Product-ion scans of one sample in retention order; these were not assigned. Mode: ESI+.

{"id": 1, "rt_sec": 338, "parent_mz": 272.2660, "mass": [57.0736,85.1071,87.0486,212.2449,213.2469,230.2545,231.2591], "int": [4,5,12,37,9,100,13]}

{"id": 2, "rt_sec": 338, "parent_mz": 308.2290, "mass": [121.1060,142.0914,207.8784,208.8860,209.8787,210.8852,227.8912], "int": [4,5,5,5,100,19,32]}

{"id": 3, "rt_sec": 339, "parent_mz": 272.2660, "mass": [71.0855,86.0643,87.0495,198.9402,212.2467,213.2576,230.2560,231.2553], "int": [4,12,15,6,21,5,100,18]}

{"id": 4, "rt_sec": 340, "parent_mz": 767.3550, "mass": [134.0302,202.9913,254.9543,263.1389,270.1461,325.1838,411.3094,506.2336,530.7707,562.3626,613.4460,624.2864,635.2716,651.2679,707.3751,732.6885,733.6893,767.3561], "int": [1,1,1,1,1,1,1,1,1,2,1,1,1,1,1,1,1,100]}

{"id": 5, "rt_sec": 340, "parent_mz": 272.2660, "mass": [86.0579,87.0630,128.9158,131.0905,147.9209,165.9285,171.0774,212.2406,218.1146,230.2549,231.2590,245.1452], "int": [7,6,5,7,5,5,5,30,4,100,11,10]}

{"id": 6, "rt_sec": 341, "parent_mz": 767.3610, "mass": [119.0540,213.0994,326.1503,365.8269,369.1582,425.8351,433.2676,452.7287,497.3013,527.1615,611.6050,636.3064,650.2646,677.8571,685.2297,697.6462,754.7467,767.3539], "int": [2,1,4,1,3,2,4,1,2,1,2,2,1,2,1,1,2,100]}

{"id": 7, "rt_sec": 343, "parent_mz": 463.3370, "mass": [79.0533,91.0580,93.0712,95.0901,105.0750,107.0873,109.1072,119.0895,131.0903,141.0751,143.0911,145.1036,149.1313,157.1084,159.1211,169.1067,183.1214,209.1347], "int": [46,62,48,94,95,87,50,47,55,55,100,96,57,81,58,58,89,51]}

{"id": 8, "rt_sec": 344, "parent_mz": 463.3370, "mass": [91.0573,93.0748,105.0743,107.0877,119.0856,131.0893,133.1050,143.0910,145.1047,147.1142,155.0902,159.1217,171.1209,183.1204,185.1375,195.1205,235.1619,347.8237], "int": [52,68,84,44,100,80,66,63,79,42,61,54,45,92,75,42,38,64]}

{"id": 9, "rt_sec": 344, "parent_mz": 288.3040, "mass": [83.0644,85.1043,88.0788,106.0920,116.9815,117.0759,120.9517,138.9543,139.9546,139.9679,198.9344,202.1290,217.1103,218.0788,262.1388], "int": [27,52,82,100,34,29,30,22,35,27,25,40,30,22,24]}

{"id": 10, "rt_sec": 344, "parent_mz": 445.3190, "mass": [91.0578,93.0740,95.0879,105.0754,107.0894,119.0907,129.0744,131.0907,133.1096,142.0825,143.0887,145.1069,155.0910,171.1214,181.1088,183.1238,197.1314,221.1364], "int": [80,94,100,71,36,42,80,69,42,65,60,38,48,50,48,75,42,48]}

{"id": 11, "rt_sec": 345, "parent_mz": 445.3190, "mass": [91.0590,93.0732,105.0737,107.0890,119.0895,129.0735,131.0944,143.0900,145.1072,147.1203,155.0906,159.1217,171.1241,181.1052,195.1237,209.1368,221.1401,223.1520], "int": [54,71,100,50,36,41,44,54,100,51,68,40,46,57,46,58,41,36]}

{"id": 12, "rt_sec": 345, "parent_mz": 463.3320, "mass": [81.0727,91.0585,93.0734,95.0911,105.0726,107.0914,119.0897,131.0927,133.1063,143.0891,145.1070,159.1198,167.0971,169.1092,182.1163,185.1392,207.1217,221.1302], "int": [50,77,76,92,89,48,81,100,71,52,93,70,50,47,47,49,45,52]}

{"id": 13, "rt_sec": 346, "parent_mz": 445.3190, "mass": [91.0562,105.0729,107.0930,119.0917,131.0901,133.1066,143.0903,145.1083,146.1073,147.1249,153.0732,155.0922,157.1057,169.1068,171.1252,195.1291,209.1404,237.1744], "int": [49,100,63,82,51,41,52,81,62,33,34,43,34,62,61,57,33,35]}

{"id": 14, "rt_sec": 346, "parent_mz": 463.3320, "mass": [79.0581,91.0575,93.0723,95.0906,105.0742,115.0597,119.0889,131.0908,133.1034,143.0912,145.1075,147.1233,154.0862,155.0918,169.1065,171.1225,181.1086,183.1233], "int": [62,40,40,36,77,40,37,84,43,44,73,35,56,100,35,43,43,48]}

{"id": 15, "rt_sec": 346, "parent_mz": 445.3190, "mass": [91.0587,93.0737,95.0879,105.0757,117.0737,129.0715,131.0899,133.1086,145.1066,157.1048,159.1241,169.1072,181.1076,185.1417,195.1272,219.1277,235.1564,237.1845], "int": [58,68,71,100,26,49,68,43,45,33,38,91,67,34,56,26,47,28]}

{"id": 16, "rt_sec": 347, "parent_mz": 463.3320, "mass": [91.0578,93.0736,105.0737,117.0743,119.0888,129.0725,131.0889,133.1058,143.0892,145.1072,155.0921,159.1209,169.1060,171.1187,183.1184,197.1365,251.1817,347.8287], "int": [100,44,62,36,33,49,61,84,39,58,42,57,49,49,46,52,36,41]}

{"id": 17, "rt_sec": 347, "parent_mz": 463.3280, "mass": [91.0569,95.0881,105.0758,107.0882,117.0758,119.0925,128.0613,131.0906,133.1082,143.0935,145.1068,155.0908,159.1234,171.1200,183.1249,195.1248,197.1457,347.8253], "int": [94,42,100,61,31,46,31,42,70,31,89,34,41,68,46,27,26,40]}

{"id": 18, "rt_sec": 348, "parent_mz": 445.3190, "mass": [91.0567,93.0745,95.0876,105.0735,107.0923,117.0727,119.0910,131.0929,133.1066,143.0903,145.1043,147.1209,155.0872,157.1056,171.1213,183.1240,195.1258,235.1527], "int": [53,56,39,100,43,35,71,63,36,31,60,31,38,61,40,50,51,45]}

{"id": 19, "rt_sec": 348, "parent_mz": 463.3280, "mass": [91.0581,93.0729,105.0721,109.1076,117.0765,119.0902,129.0739,131.0892,133.1063,143.0879,145.1064,147.1231,161.1375,183.1273,211.1598,225.1716,247.1494,347.8269], "int": [83,48,69,31,34,73,27,65,53,57,100,46,33,62,29,60,36,29]}

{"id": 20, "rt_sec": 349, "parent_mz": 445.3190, "mass": [91.0574,93.0737,95.0886,105.0753,107.0856,109.1054,119.0892,131.0916,133.1106,145.1064,155.0940,157.1091,169.1084,183.1224,195.1222,197.1382,199.1571,221.1383], "int": [62,67,37,37,69,29,73,65,30,72,31,56,28,100,45,42,28,47]}

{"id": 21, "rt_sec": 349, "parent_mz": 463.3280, "mass": [91.0579,93.0743,95.0894,105.0721,119.0894,128.0688,131.0925,145.1071,147.1250,155.0894,159.1198,171.1228,183.1382,185.1339,197.1366,199.1535,207.1266,211.1501], "int": [65,100,43,55,89,49,65,70,44,79,50,67,49,58,50,44,73,73]}

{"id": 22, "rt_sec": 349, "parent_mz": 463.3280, "mass": [91.0581,93.0757,105.0741,107.0909,109.1048,117.0749,119.0889,131.0894,133.1101,143.0908,155.0901,158.1108,159.1242,169.1089,171.1231,183.1205,197.1400,199.1600], "int": [91,38,90,75,61,40,73,62,46,83,100,43,40,72,45,85,44,51]}

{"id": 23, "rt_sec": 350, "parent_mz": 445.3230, "mass": [91.0574,93.0742,95.0888,105.0729,119.0915,129.0758,131.0904,133.1026,143.0865,145.1062,157.1040,159.1172,169.1067,171.1201,185.1400,195.1233,209.1382,225.1741], "int": [62,70,45,99,50,41,51,65,64,68,100,46,86,52,46,46,65,44]}

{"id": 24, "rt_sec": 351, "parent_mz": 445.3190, "mass": [91.0590,93.0755,105.0742,107.0931,117.0744,119.0907,129.0742,131.0893,143.0909,145.1076,159.1254,169.1037,171.1203,183.1225,197.1362,209.1399,211.1557,221.1424], "int": [64,40,100,68,35,72,39,56,58,43,38,43,80,59,45,64,42,51]}

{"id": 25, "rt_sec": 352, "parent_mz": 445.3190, "mass": [77.0421,79.0580,91.0582,93.0736,95.0913,105.0746,107.0908,119.0911,131.0900,133.1067,143.0897,145.1063,157.1025,169.1112,171.1230,207.1201,211.1532,235.1521], "int": [35,49,73,100,36,82,50,67,66,34,64,90,50,48,55,52,37,54]}

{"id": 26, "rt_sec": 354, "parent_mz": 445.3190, "mass": [91.0592,93.0743,105.0769,107.0889,115.0576,131.0912,133.1086,143.0914,145.1070,155.0899,157.1032,169.1068,171.1216,181.1087,183.1262,184.1302,197.1367,209.1361], "int": [86,49,74,42,43,53,43,100,67,74,71,88,43,48,61,46,79,56]}

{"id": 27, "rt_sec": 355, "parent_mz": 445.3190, "mass": [79.0581,91.0582,93.0740,95.0910,105.0736,119.0929,129.0718,131.0912,143.0916,145.1054,147.1216,155.0891,159.1250,183.1227,197.1399,199.1564,209.1435,235.1505], "int": [33,59,45,54,87,35,45,44,60,100,29,33,31,59,54,32,40,37]}

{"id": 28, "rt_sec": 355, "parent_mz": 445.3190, "mass": [91.0594,95.0874,105.0756,107.0890,119.0938,121.1057,131.0881,133.1052,141.0715,143.0909,145.1062,155.0898,157.1075,169.1061,171.1194,195.1222,207.1239,209.1283], "int": [44,95,93,90,39,37,94,46,36,100,86,39,48,53,46,66,38,41]}

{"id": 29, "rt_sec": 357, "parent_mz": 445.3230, "mass": [81.0748,91.0587,93.0738,105.0736,107.0893,119.0901,131.0907,143.0927,145.1072,159.1205,167.0937,197.1409,198.1411,199.1560,209.1392,221.1372,237.1687,249.1752], "int": [44,44,43,100,48,74,57,53,75,58,54,53,49,59,48,44,51,50]}

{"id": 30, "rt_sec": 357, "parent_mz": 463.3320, "mass": [91.0585,93.0756,105.0748,107.0904,119.0914,131.0894,133.1070,143.0905,144.0923,145.1064,155.0925,157.1054,171.1212,173.1369,185.1375,197.1393,235.1506,249.1734], "int": [55,58,100,47,54,40,48,67,34,74,31,53,45,42,35,35,31,33]}

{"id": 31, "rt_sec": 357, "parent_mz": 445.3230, "mass": [91.0586,93.0749,95.0897,105.0747,106.0869,107.0883,119.0901,131.0919,143.0904,145.1072,155.0924,157.1055,169.1062,171.1234,185.1367,193.1040,197.1348,221.1403], "int": [73,100,44,52,34,56,45,69,74,63,49,38,57,40,55,49,37,33]}

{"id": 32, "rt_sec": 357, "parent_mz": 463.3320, "mass": [91.0576,95.0904,105.0749,107.0895,119.0882,121.1055,131.0923,133.1079,143.0898,145.1068,157.1043,171.1221,183.1222,185.1351,199.1523,211.1526,237.1563,293.2401], "int": [76,69,74,50,90,42,69,83,100,49,57,57,39,55,38,61,73,37]}

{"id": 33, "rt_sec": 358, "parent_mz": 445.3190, "mass": [85.0639,93.0739,105.0743,106.0792,109.1031,115.0571,119.0900,131.0898,143.0858,145.1066,155.0907,157.1068,159.1216,181.1071,183.1232,185.1373,195.1239,223.1506], "int": [26,52,93,38,26,25,37,63,78,100,25,59,31,37,30,38,38,27]}

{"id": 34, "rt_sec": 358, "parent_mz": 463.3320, "mass": [81.0748,91.0585,93.0742,105.0754,107.0891,119.0898,121.1040,131.0906,133.1019,143.0912,145.1068,157.1054,181.1053,183.1187,195.1196,197.1391,211.1557,323.1983], "int": [53,79,53,98,43,51,60,47,53,83,100,50,49,96,51,55,46,50]}

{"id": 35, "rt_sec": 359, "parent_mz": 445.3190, "mass": [79.0594,91.0610,105.0760,107.0902,117.0754,119.0894,131.0917,143.0909,145.1049,155.0898,157.1059,159.1307,169.1069,171.1232,183.1239,195.1243,197.1383,209.1404], "int": [50,54,86,52,44,59,100,73,57,50,55,48,52,47,59,41,39,51]}

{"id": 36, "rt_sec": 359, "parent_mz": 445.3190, "mass": [79.0579,91.0592,95.0902,105.0747,109.1066,119.0884,129.0744,131.0890,133.1011,143.0917,145.1051,157.1060,181.1119,195.1236,197.1385,207.1061,211.1553,221.1368], "int": [39,58,37,84,35,61,61,33,38,68,100,45,28,45,28,29,33,27]}

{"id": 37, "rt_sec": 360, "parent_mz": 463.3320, "mass": [91.0585,93.0730,95.0906,105.0750,107.0895,119.0906,128.0639,131.0922,143.0897,145.1060,147.1231,181.1115,185.1396,195.1246,197.1347,211.1543,223.1513,371.3473], "int": [52,71,44,100,49,58,36,35,45,90,35,38,35,34,55,33,43,36]}

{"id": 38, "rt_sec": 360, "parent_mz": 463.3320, "mass": [79.0583,105.0734,107.0861,117.0740,119.0885,121.0674,129.0771,131.0908,133.1067,143.0908,145.1078,155.0878,157.1045,159.1245,169.1043,181.1070,209.1406,223.1573], "int": [28,72,37,36,39,33,47,46,52,34,100,41,36,34,27,39,30,28]}

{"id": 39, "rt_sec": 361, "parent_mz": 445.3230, "mass": [91.0582,93.0759,105.0738,117.0736,119.0890,133.1053,141.0738,143.0914,145.1073,155.0895,157.1068,169.1027,181.1080,183.1194,183.1320,185.1402,197.1422,199.1530], "int": [100,29,76,30,52,38,39,54,42,40,43,26,44,31,27,43,31,26]}

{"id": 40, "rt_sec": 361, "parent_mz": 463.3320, "mass": [79.0577,81.0747,91.0590,93.0734,95.0889,105.0716,107.0915,119.0907,121.1051,131.0905,143.0931,145.1074,156.0958,157.1079,159.1192,171.1212,185.1416,197.1371], "int": [54,42,63,46,49,85,56,58,40,63,58,100,39,79,42,63,47,50]}

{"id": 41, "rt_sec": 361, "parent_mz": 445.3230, "mass": [77.0400,91.0566,93.0742,95.0885,105.0727,107.0901,117.0749,119.0893,131.0873,142.0836,143.0879,145.1065,159.1223,169.1065,171.1215,177.0992,185.1375,277.2018], "int": [42,29,81,44,82,42,72,69,77,32,34,100,38,36,48,41,38,37]}

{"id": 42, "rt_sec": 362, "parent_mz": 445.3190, "mass": [93.0744,105.0740,119.0889,131.0899,143.0906,144.0931,145.1047,155.0878,157.1057,165.0771,169.1078,171.1213,182.1116,185.1393,195.1224,207.1209,211.1472,241.1278], "int": [48,100,31,59,29,22,49,25,26,24,39,20,31,22,21,31,23,32]}

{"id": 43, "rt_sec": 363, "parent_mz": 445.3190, "mass": [91.0588,93.0738,95.0891,105.0764,107.0874,117.0726,119.0932,129.0755,131.0899,143.0933,145.1050,155.0900,157.1066,171.1245,173.1372,185.1252,197.1359,199.1538], "int": [100,79,60,89,49,39,43,44,50,43,81,66,53,56,43,62,38,46]}

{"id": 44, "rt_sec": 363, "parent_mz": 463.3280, "mass": [91.0589,93.0761,105.0720,107.0889,131.0900,133.1059,143.0909,145.1066,147.1208,157.1092,159.1218,169.1089,171.1232,183.1221,185.1390,195.1211,197.1391,221.1353], "int": [100,58,100,42,36,37,61,44,33,47,40,28,42,46,51,47,49,29]}

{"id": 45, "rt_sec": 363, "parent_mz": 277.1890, "mass": [123.0491,129.0729,131.0876,132.9100,133.9187,145.1014,150.9087,156.9077,159.1230,163.0782,167.9252,179.1114,180.1092,201.1337,217.1594,219.1412,235.1770,236.1778], "int": [11,14,17,28,15,9,6,6,8,7,13,100,14,10,15,9,69,16]}

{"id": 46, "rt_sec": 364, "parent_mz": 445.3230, "mass": [91.0594,93.0720,95.0896,105.0759,119.0901,129.0738,131.0890,133.1069,142.0846,143.0893,145.1073,157.1062,159.1215,169.1092,183.1195,185.1396,197.1417,209.1396], "int": [59,40,40,75,52,38,43,57,47,55,100,38,46,39,60,44,46,35]}

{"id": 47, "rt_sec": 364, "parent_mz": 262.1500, "mass": [146.0937,173.0861,186.0972,187.1050,188.1161,202.1303,203.1379,204.1405,206.0878,232.0964,246.1194,247.1274,262.1486], "int": [12,5,15,14,5,11,12,4,5,5,100,41,26]}

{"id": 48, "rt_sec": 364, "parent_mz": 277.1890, "mass": [91.0573,117.0738,119.0930,123.0482,129.0737,133.9175,149.9158,150.9211,159.0888,159.1219,167.9336,179.1150,180.1180,218.1667,219.1446,235.1793,236.1806,236.7444], "int": [23,26,15,34,17,53,12,20,12,12,11,88,17,14,39,100,16,11]}

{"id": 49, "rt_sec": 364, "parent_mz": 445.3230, "mass": [79.0592,91.0587,93.0748,105.0734,107.0890,119.0913,131.0862,143.0905,145.1065,155.0929,159.1186,169.1063,185.1369,195.1218,197.1421,221.1432,235.1590,317.2327], "int": [25,60,79,100,39,59,43,64,50,42,35,46,27,49,32,33,27,27]}

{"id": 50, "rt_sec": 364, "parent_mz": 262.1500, "mass": [146.1025,186.0964,187.1096,188.1130,202.1286,203.1366,204.1423,232.1030,233.1078,246.1202,247.1286,262.1529], "int": [5,11,11,9,4,15,5,16,5,100,30,29]}

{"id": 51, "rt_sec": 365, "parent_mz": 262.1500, "mass": [118.0723,133.0614,144.0866,145.0677,145.0920,146.1011,172.0837,186.0962,187.1037,188.1078,202.1303,203.1377,206.0828,232.1035,246.1201,247.1225,250.0592,262.1522], "int": [5,4,6,7,9,14,6,22,16,8,17,28,11,24,100,63,5,45]}

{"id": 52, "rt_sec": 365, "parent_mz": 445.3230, "mass": [91.0560,93.0725,95.0887,105.0741,107.0909,117.0758,119.0924,131.0921,133.1082,143.0908,145.1069,155.0897,157.1094,167.0877,171.1255,183.1223,185.1413,195.1256], "int": [63,86,44,100,35,39,62,53,47,42,82,34,34,53,39,32,42,45]}

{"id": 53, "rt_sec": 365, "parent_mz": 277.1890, "mass": [91.0602,123.0482,131.0817,132.9087,133.1111,133.9170,149.9103,150.9207,151.9274,157.1068,179.1131,201.1378,217.1668,219.1449,233.1752,235.1771,236.1775,238.1812], "int": [19,12,11,19,9,12,10,8,11,9,87,8,12,12,10,100,16,10]}

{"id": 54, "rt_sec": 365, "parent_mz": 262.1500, "mass": [115.0533,146.1026,186.0976,187.1065,202.1270,203.1359,206.0856,232.1049,246.1207,247.1258,248.1384,262.1505], "int": [5,4,16,14,6,14,4,13,100,41,7,25]}

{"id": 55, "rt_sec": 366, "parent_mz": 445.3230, "mass": [91.0575,93.0753,95.0925,105.0753,119.0879,129.0743,131.0909,133.1056,143.0901,145.1056,155.0888,157.1064,169.1078,183.1228,185.1387,197.1393,199.1527,211.1541], "int": [58,44,52,100,49,56,73,59,62,94,67,50,45,50,41,63,46,52]}

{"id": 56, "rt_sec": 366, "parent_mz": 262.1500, "mass": [118.0696,145.0698,146.1036,186.0973,187.1034,188.1004,202.1322,203.1381,205.0798,206.0890,232.0995,246.1205,247.1274], "int": [5,9,5,19,13,5,5,25,7,6,16,100,24]}

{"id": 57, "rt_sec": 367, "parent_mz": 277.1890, "mass": [91.0585,117.0733,123.0493,132.9101,133.1013,133.9172,149.9152,150.9208,151.8995,151.9216,159.1036,167.9145,179.1131,180.1134,217.1729,219.1452,235.1770,236.1797], "int": [10,14,27,34,13,36,20,21,16,14,16,29,100,16,12,26,99,15]}

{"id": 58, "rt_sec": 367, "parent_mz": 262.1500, "mass": [128.0716,146.0650,146.1063,186.0959,187.1087,188.1112,202.1297,203.1395,205.0726,206.0869,219.0957,232.1050,246.1202,247.1271,262.1526], "int": [5,5,5,10,20,6,10,17,6,7,4,13,100,49,49]}

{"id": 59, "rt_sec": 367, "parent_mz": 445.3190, "mass": [91.0610,93.0744,95.0898,105.0734,107.0896,117.0763,129.0798,130.0775,131.0898,133.1046,143.0881,145.1048,153.0662,155.0892,156.0937,157.1063,171.1174,209.1385], "int": [60,49,39,100,32,36,42,29,31,30,48,71,39,28,34,63,31,38]}

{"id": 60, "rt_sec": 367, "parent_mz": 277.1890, "mass": [123.0479,131.0783,132.9019,132.9101,133.1033,133.9171,145.0610,149.9090,150.9201,151.9237,159.0875,167.9206,179.1118,189.1362,191.9387,201.1364,231.1352,235.1764], "int": [19,11,26,26,14,42,20,58,41,19,12,17,100,23,21,18,13,87]}
